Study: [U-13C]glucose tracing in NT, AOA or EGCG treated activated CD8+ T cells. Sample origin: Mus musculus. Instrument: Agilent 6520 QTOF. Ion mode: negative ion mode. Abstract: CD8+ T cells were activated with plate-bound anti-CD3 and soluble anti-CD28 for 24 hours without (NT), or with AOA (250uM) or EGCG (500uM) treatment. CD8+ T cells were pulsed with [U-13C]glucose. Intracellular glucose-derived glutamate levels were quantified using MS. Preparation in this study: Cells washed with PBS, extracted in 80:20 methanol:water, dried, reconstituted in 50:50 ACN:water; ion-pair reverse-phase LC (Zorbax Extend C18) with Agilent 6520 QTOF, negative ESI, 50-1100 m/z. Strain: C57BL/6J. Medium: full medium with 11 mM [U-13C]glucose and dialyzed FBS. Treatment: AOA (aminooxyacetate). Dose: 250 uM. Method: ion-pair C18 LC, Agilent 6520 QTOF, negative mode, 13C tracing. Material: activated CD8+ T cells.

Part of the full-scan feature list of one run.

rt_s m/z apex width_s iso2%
3 252.997 1.7e3 3 -
4 384.998 1.5e3 6 -
4 168.992 1.4e3 2 -
4 294.992 2.3e3 1 -
4 299.000 1.6e3 12 -
4 255.006 1.3e3 4 -
4 213.000 1.2e3 3 -
5 236.991 1.6e3 2 -
5 310.999 1.4e3 4 -
5 533.013 1.3e3 2 -
5 246.999 1.7e3 2 -
5 401.005 1.6e3 9 -
5 370.999 1.5e3 2 -
5 328.996 1.6e3 3 -
5 267.000 1.4e3 10 -
6 390.999 2.0e3 9 -
6 287.000 1.9e3 15 -
6 318.996 2.1e3 5 -
6 369.002 1.7e3 15 -
6 223.010 1.6e3 2 -
6 204.997 1.2e3 2 -
6 194.993 1.5e3 2 -
6 399.007 1.7e3 13 -
7 323.007 2.9e3 5 -
7 333.007 1.8e3 4 -
7 334.999 1.8e3 12 -
7 360.998 2.3e3 29 -
7 283.004 1.6e3 4 -
7 285.000 1.6e3 13 -
7 407.004 1.3e3 2 -
7 276.993 3.8e3 2 -
7 223.007 1.5e3 3 -
7 346.998 1.4e3 2 -
7 292.998 1.4e3 3 -
7 249.973 1.7e3 6 -
7 303.003 1.6e3 19 -
7 329.001 1.4e3 2 -
7 471.007 1.3e3 15 -
8 317.003 1.8e3 15 -
8 230.994 2.2e3 5 -
8 431.006 1.3e3 10 -
8 463.008 1.2e3 4 -
8 256.996 2.2e3 6 -
8 441.000 1.6e3 5 -
8 319.000 2.2e3 11 -
8 437.012 1.5e3 2 -
8 315.002 1.3e3 2 -
8 365.008 1.3e3 14 -
9 323.003 2.2e3 10 -
9 280.998 1.6e3 2 -
9 353.002 1.5e3 2 -
9 210.996 1.4e3 14 -
9 328.996 1.6e3 3 -
9 421.004 1.3e3 4 -
10 180.988 3.6e3 16 -
10 274.998 1.7e3 2 -
10 453.007 1.4e3 9 -
10 328.999 1.5e3 14 -
10 236.993 1.4e3 9 -
10 311.169 1.3e3 7 -
10 191.004 1.3e3 5 -
10 228.995 2.2e3 14 -
10 378.996 1.6e3 1 -
11 423.003 1.6e3 46 -
11 383.007 1.4e3 3 -
11 435.003 1.4e3 3 -
11 346.997 1.3e3 4 -
11 230.997 1.6e3 3 -
11 278.994 1.8e3 13 -
11 375.004 1.5e3 3 -
11 313.000 1.4e3 4 -
11 223.008 1.4e3 3 -
11 318.996 1.7e3 2 -
11 230.994 1.6e3 7 -
12 337.004 1.5e3 2 -
12 367.001 1.3e3 4 -
12 298.997 1.3e3 3 -
13 241.002 2.7e3 4 -
13 415.009 1.4e3 6 -
13 315.002 1.3e3 3 -
13 351.002 1.8e3 8 -
13 333.004 1.6e3 8 -
13 343.000 1.9e3 1 -
13 353.001 1.4e3 7 -
13 417.008 1.4e3 16 -
13 439.007 1.4e3 3 -
13 437.005 1.4e3 2 -
14 433.007 1.3e3 8 -
14 249.974 1.2e3 5 -
14 283.005 1.5e3 8 -
14 441.005 1.3e3 4 -
15 246.998 2.0e3 15 -
15 378.998 1.8e3 14 -
15 212.996 1.4e3 11 -
15 385.002 1.3e3 3 -
15 260.996 1.2e3 2 -
15 209.003 2.6e3 28 -
15 223.009 1.5e3 8 -
15 238.999 1.5e3 9 -
15 274.995 1.5e3 9 -
